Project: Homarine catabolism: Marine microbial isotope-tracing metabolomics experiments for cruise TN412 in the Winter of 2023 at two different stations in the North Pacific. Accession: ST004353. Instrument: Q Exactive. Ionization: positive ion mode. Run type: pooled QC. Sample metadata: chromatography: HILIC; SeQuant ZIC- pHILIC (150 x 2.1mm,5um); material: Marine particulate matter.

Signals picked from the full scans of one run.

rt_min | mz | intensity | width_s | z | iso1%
1.64 | 89.060 | 7.6e4 | 8 | - | -
1.64 | 451.217 | 6.9e4 | 9 | - | -
1.64 | 256.167 | 5.2e4 | 12 | - | -
1.64 | 304.285 | 5.2e4 | 24 | - | -
1.64 | 123.117 | 4.0e4 | 32 | - | -
1.64 | 524.270 | 3.6e4 | 30 | - | -
1.64 | 255.074 | 3.5e4 | 7 | - | -
1.64 | 254.160 | 3.4e4 | 9 | - | -
1.64 | 121.101 | 3.3e4 | 14 | - | -
1.64 | 208.191 | 3.2e4 | 8 | - | -
1.64 | 380.243 | 3.1e4 | 23 | - | -
1.64 | 116.071 | 2.9e4 | 13 | - | -
1.64 | 96.045 | 2.8e4 | 30 | - | -
1.64 | 174.113 | 2.4e4 | 13 | - | -
1.65 | 211.109 | 1.1e5 | 7 | - | -
1.65 | 119.086 | 7.1e4 | 18 | - | -
1.65 | 345.152 | 4.4e4 | 8 | - | -
1.65 | 107.086 | 4.0e4 | 32 | - | -
1.65 | 167.107 | 3.8e4 | 19 | - | -
1.65 | 255.159 | 3.6e4 | 10 | - | -
1.65 | 396.275 | 3.2e4 | 23 | - | -
1.65 | 200.165 | 2.7e4 | 9 | - | -
1.65 | 110.072 | 2.6e4 | 23 | - | -
1.65 | 109.065 | 2.5e4 | 5 | - | -
1.67 | 107.071 | 1.4e5 | 8 | - | -
1.67 | 97.065 | 5.2e4 | 22 | - | -
1.67 | 324.202 | 4.7e4 | 22 | - | -
1.67 | 433.207 | 3.2e4 | 5 | - | -
1.67 | 111.044 | 3.1e4 | 9 | - | -
1.67 | 100.048 | 3.1e4 | 11 | - | -
1.67 | 127.112 | 2.9e4 | 7 | - | -
1.68 | 115.076 | 5.8e4 | 27 | - | -
1.68 | 366.176 | 5.4e4 | 10 | - | -
1.68 | 298.186 | 5.2e4 | 14 | - | -
1.68 | 185.115 | 4.6e4 | 12 | - | -
1.68 | 290.160 | 4.4e4 | 12 | - | -
1.68 | 512.238 | 4.3e4 | 6 | - | -
1.68 | 261.134 | 4.2e4 | 8 | - | -
1.68 | 115.095 | 3.3e4 | 7 | - | -
1.68 | 368.243 | 3.1e4 | 19 | - | -
1.68 | 273.254 | 3.0e4 | 23 | - | -
1.68 | 149.014 | 3.0e4 | 14 | - | -
1.70 | 372.223 | 1.1e5 | 11 | - | -
1.70 | 216.196 | 7.9e4 | 16 | - | -
1.70 | 326.196 | 7.9e4 | 12 | - | -
1.70 | 270.191 | 5.8e4 | 10 | - | -
1.70 | 149.117 | 5.5e4 | 9 | - | -
1.70 | 452.249 | 4.8e4 | 11 | - | -
1.70 | 237.133 | 3.5e4 | 5 | - | -
1.70 | 169.122 | 3.4e4 | 31 | - | -
1.70 | 392.243 | 3.0e4 | 15 | - | -
1.70 | 356.192 | 2.9e4 | 8 | - | -
1.70 | 284.295 | 2.7e4 | 6 | - | -
1.70 | 342.153 | 2.6e4 | 10 | - | -
1.70 | 303.121 | 2.5e4 | 10 | - | -
1.71 | 109.102 | 6.7e4 | 5 | - | -
1.71 | 133.086 | 6.6e4 | 15 | - | -
1.71 | 155.107 | 3.9e4 | 19 | - | -
1.71 | 275.126 | 3.8e4 | 12 | - | -
1.71 | 112.421 | 3.8e4 | 21 | - | -
1.71 | 87.045 | 3.6e4 | 8 | - | -
1.71 | 358.244 | 3.6e4 | 11 | - | -
1.71 | 364.213 | 3.4e4 | 16 | - | -
1.71 | 177.127 | 3.0e4 | 10 | - | -
1.71 | 272.222 | 3.0e4 | 19 | - | -
1.71 | 218.139 | 2.8e4 | 6 | - | -
1.71 | 111.081 | 2.7e4 | 18 | - | -
1.71 | 304.212 | 2.4e4 | 10 | - | -
1.71 | 208.155 | 2.4e4 | 5 | - | -
1.73 | 298.201 | 1.0e5 | 13 | - | -
1.73 | 253.144 | 6.0e4 | 13 | - | -
1.73 | 433.284 | 4.6e4 | 16 | - | -
1.73 | 281.139 | 4.6e4 | 12 | - | -
1.73 | 552.301 | 4.6e4 | 15 | - | -
1.73 | 424.218 | 4.0e4 | 11 | - | -
1.73 | 135.081 | 4.0e4 | 11 | - | -
1.73 | 199.170 | 3.8e4 | 39 | - | -
1.73 | 147.081 | 3.7e4 | 16 | - | -
1.73 | 144.138 | 3.6e4 | 15 | - | -
1.73 | 506.260 | 3.4e4 | 9 | - | -
1.73 | 260.222 | 2.9e4 | 9 | - | -
1.74 | 246.243 | 2.2e5 | 22 | - | -
1.74 | 476.307 | 1.4e5 | 16 | 1 | 20
1.74 | 199.189 | 1.2e5 | 16 | - | -
1.74 | 121.065 | 1.0e5 | 18 | - | -
1.74 | 183.102 | 5.9e4 | 10 | - | -
1.74 | 478.229 | 5.4e4 | 9 | - | -
1.74 | 464.249 | 3.7e4 | 14 | - | -
1.74 | 292.175 | 3.5e4 | 7 | - | -
1.74 | 289.257 | 3.3e4 | 26 | - | -
1.74 | 300.165 | 3.2e4 | 5 | - | -
1.74 | 371.183 | 3.1e4 | 11 | - | -
1.74 | 284.187 | 2.9e4 | 10 | - | -
1.74 | 290.196 | 2.7e4 | 11 | - | -
1.74 | 227.254 | 2.7e4 | 9 | - | -
1.76 | 328.197 | 1.9e5 | 9 | 1 | 17
1.76 | 172.133 | 8.8e4 | 12 | - | -
1.76 | 246.170 | 5.0e4 | 11 | - | -
1.76 | 122.097 | 4.5e4 | 24 | - | -
1.76 | 95.019 | 3.3e4 | 13 | - | -
